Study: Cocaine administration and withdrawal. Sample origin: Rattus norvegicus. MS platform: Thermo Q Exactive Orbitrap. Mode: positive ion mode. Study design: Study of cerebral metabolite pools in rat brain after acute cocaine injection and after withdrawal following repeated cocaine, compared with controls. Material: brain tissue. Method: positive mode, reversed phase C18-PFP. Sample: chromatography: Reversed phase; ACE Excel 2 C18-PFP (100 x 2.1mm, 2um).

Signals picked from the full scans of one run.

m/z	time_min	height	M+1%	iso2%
655.9	2.84	5.2e5	-	-
808.7	2.84	4.0e5	-	-
970.7	2.84	3.0e5	36	-
486.5	2.85	6.1e5	-	-
648.6	2.85	5.3e5	-	-
648.1	2.85	8.1e5	-	-
510.0	2.86	5.8e5	8	4
679.4	2.86	3.8e5	-	-
339.2	2.86	2.2e5	30	-
377.2	2.87	5.1e6	21	3
752.5	2.87	4.2e5	44	11
445.2	2.89	1.5e5	26	20
506.5	2.90	4.8e5	7	-
789.4	2.90	2.1e5	17	-
236.1	2.90	1.3e5	-	-
592.5	2.91	3.5e5	-	-
674.7	2.91	2.9e5	18	-
667.1	2.91	2.7e5	-	-
973.0	2.92	6.4e5	-	-
811.1	2.92	3.6e5	-	-
811.0	2.93	3.0e5	-	-
375.2	2.93	2.3e5	22	-
818.2	2.93	1.9e5	-	-
654.9	2.94	1.4e5	-	-
641.9	2.95	1.3e5	-	-
244.0	2.95	8.7e6	14	-
246.0	2.95	8.4e6	9	1
488.6	2.95	2.9e5	28	-
490.6	2.95	1.7e5	-	-
486.6	2.95	1.6e5	46	-
439.8	2.95	1.4e5	-	-
440.8	2.95	1.4e5	-	-
195.9	2.96	2.1e5	-	-
197.1	2.96	1.5e5	-	-
432.2	2.97	5.3e5	23	4
877.4	2.97	3.0e5	39	11
702.3	2.97	3.0e5	-	-
599.5	2.99	1.2e6	-	-
799.0	2.99	7.6e5	9	-
479.7	2.99	2.0e5	25	13
638.4	3.00	1.4e5	-	-
444.8	3.00	1.4e5	-	-
596.0	3.03	6.3e5	-	-
595.3	3.03	1.4e5	-	-
794.4	3.04	3.9e5	-	-
786.4	3.04	1.8e5	47	-
590.2	3.04	1.5e5	16	-
237.1	3.04	4.3e5	12	8
793.9	3.04	2.8e5	-	-
214.1	3.05	1.8e5	15	-
770.6	3.06	2.3e5	-	-
95.9	3.06	1.6e5	-	-
771.0	3.08	7.5e5	-	-
713.8	3.08	3.1e5	20	6
616.9	3.08	1.8e5	35	-
476.3	3.10	3.4e5	29	10
279.3	3.11	1.4e5	-	-
813.6	3.13	1.8e5	-	-
267.1	3.14	1.3e6	15	7
139.2	3.14	5.3e5	10	-
283.9	3.14	1.9e5	27	14
234.1	3.15	3.2e6	13	2
217.1	3.15	1.7e6	12	2
376.1	3.15	2.0e5	26	-
239.1	3.15	1.8e5	14	-
449.6	3.15	1.6e5	24	-
160.2	3.15	1.5e5	-	-
795.7	3.15	1.5e5	-	-
293.2	3.18	1.3e5	30	-
520.3	3.21	4.0e5	23	6
307.3	3.21	2.3e5	20	6
587.9	3.24	1.8e5	17	-
564.3	3.30	2.6e5	29	9
151.2	3.35	1.6e6	16	5
150.3	3.36	1.4e5	-	-
608.4	3.39	2.1e5	36	13
313.3	3.39	1.8e5	-	-
247.2	3.44	3.3e5	23	-
263.9	3.44	2.5e5	18	-
470.0	3.45	6.0e5	21	4
453.4	3.45	4.4e5	27	7
475.4	3.45	1.6e5	24	-
335.2	3.47	2.4e5	-	-
352.1	3.48	1.5e5	27	-
652.3	3.48	1.4e5	40	-
378.7	3.49	2.4e5	28	10
594.9	3.49	2.3e5	-	-
595.9	3.49	2.0e5	-	-
359.7	3.49	1.3e5	-	-
182.2	3.50	2.6e6	15	-
360.7	3.50	5.1e5	38	13
377.3	3.50	2.6e5	-	-
204.2	3.50	2.4e5	-	-
383.9	3.50	1.8e5	22	-
198.0	3.51	1.5e7	22	3
181.2	3.51	9.1e6	-	-
180.3	3.51	1.6e6	-	-
203.1	3.51	9.3e5	-	-
378.0	3.51	7.7e5	-	-
135.2	3.51	4.5e5	-	-
382.9	3.51	2.6e5	-	-
167.2	3.51	2.4e5	-	-
96.2	3.51	2.3e5	-	-
596.9	3.51	1.8e5	-	-
594.0	3.51	1.6e5	-	-
136.2	3.51	1.3e5	-	-
151.2	3.51	3.2e5	-	-
357.3	3.55	3.5e5	10	-
626.0	3.55	1.3e5	13	-
389.3	3.58	1.5e5	-	-
994.8	3.59	1.5e5	18	-
96.1	3.61	1.4e5	-	-
379.3	3.62	3.7e5	-	-
884.9	3.62	1.9e5	9	20
829.0	3.62	3.6e5	9	6
96.8	3.67	8.5e5	-	-
401.4	3.68	5.0e5	7	-
836.7	3.71	1.4e5	-	-
280.2	3.72	1.6e5	30	13
490.0	3.73	1.3e5	22	-
150.1	3.74	6.0e6	-	-
151.2	3.74	1.4e6	13	-
298.9	3.74	6.4e5	-	-
167.0	3.74	4.1e5	-	-
182.0	3.74	3.7e5	-	-
423.4	3.74	2.8e5	-	-
300.0	3.74	2.4e5	-	-
999.2	3.74	1.3e5	-	-
149.3	3.75	3.3e5	-	-
998.7	3.75	1.4e5	39	-
378.0	3.76	1.9e5	-	-
377.1	3.76	1.4e5	-	-
180.1	3.76	5.7e5	-	-
163.1	3.76	1.9e5	-	-
772.3	3.76	1.5e5	-	-
900.8	3.77	3.4e5	-	-
901.3	3.78	5.5e5	-	-
772.7	3.78	3.9e5	-	-
676.1	3.78	2.0e5	22	-
445.4	3.79	3.7e5	10	-
243.1	3.83	4.5e5	17	6
341.0	3.83	1.8e5	24	13
171.2	3.83	2.3e6	12	-
95.9	3.83	2.5e5	-	-
467.4	3.84	3.1e5	-	-
929.9	3.85	1.9e5	60	-
206.2	3.87	1.4e5	-	-
319.0	3.89	6.6e5	-	-
301.2	3.89	5.3e5	-	-
604.0	3.89	4.7e5	50	24
489.4	3.89	3.5e5	11	5
302.2	3.89	3.2e5	-	-
320.0	3.89	3.2e5	-	-
626.0	3.89	1.4e5	59	-
625.0	3.89	1.4e5	-	-
303.2	3.89	1.3e5	35	-
602.9	3.90	4.8e5	-	-
300.3	3.90	1.9e5	-	-
318.2	3.90	1.6e5	-	-
196.0	3.91	2.6e5	-	-
407.9	3.92	1.5e5	23	-
511.5	3.93	4.3e5	15	-
306.2	3.95	1.8e5	18	14
212.0	3.96	1.7e5	-	-
533.3	3.97	2.2e5	39	-
220.0	3.99	1.7e5	24	-
555.5	4.01	3.0e5	-	-
366.3	4.03	1.1e6	24	5
934.1	4.04	2.0e5	40	-
577.4	4.05	2.4e5	-	-
812.4	4.05	1.8e5	43	-
812.9	4.05	1.3e5	34	28
599.4	4.08	2.0e5	-	-
992.0	4.11	1.6e5	28	27
621.5	4.11	1.7e5	22	12
420.5	4.11	1.6e5	-	-
991.5	4.11	1.5e5	57	28
211.4	4.12	1.5e5	-	-
139.2	4.13	2.1e6	9	-
212.0	4.13	7.2e5	-	-
195.1	4.13	3.2e5	-	-
213.0	4.13	2.0e5	-	-
870.1	4.13	2.8e5	21	-
435.1	4.14	1.8e5	7	-
449.8	4.17	2.5e5	-	-
464.5	4.20	2.8e5	-	-
479.2	4.23	3.3e5	-	-
508.6	4.28	3.0e5	-	-
523.3	4.30	3.2e5	-	-
538.0	4.32	3.2e5	-	-
161.1	4.32	2.0e5	-	-
552.6	4.34	3.4e5	-	-
567.2	4.36	3.8e5	-	-
96.1	4.36	1.5e5	-	-
582.0	4.38	3.0e5	-	-
596.6	4.40	2.4e5	-	-
454.3	4.41	1.7e5	32	-
611.3	4.41	1.7e5	-	-
463.0	4.41	1.3e5	35	-
625.9	4.43	1.4e5	-	-
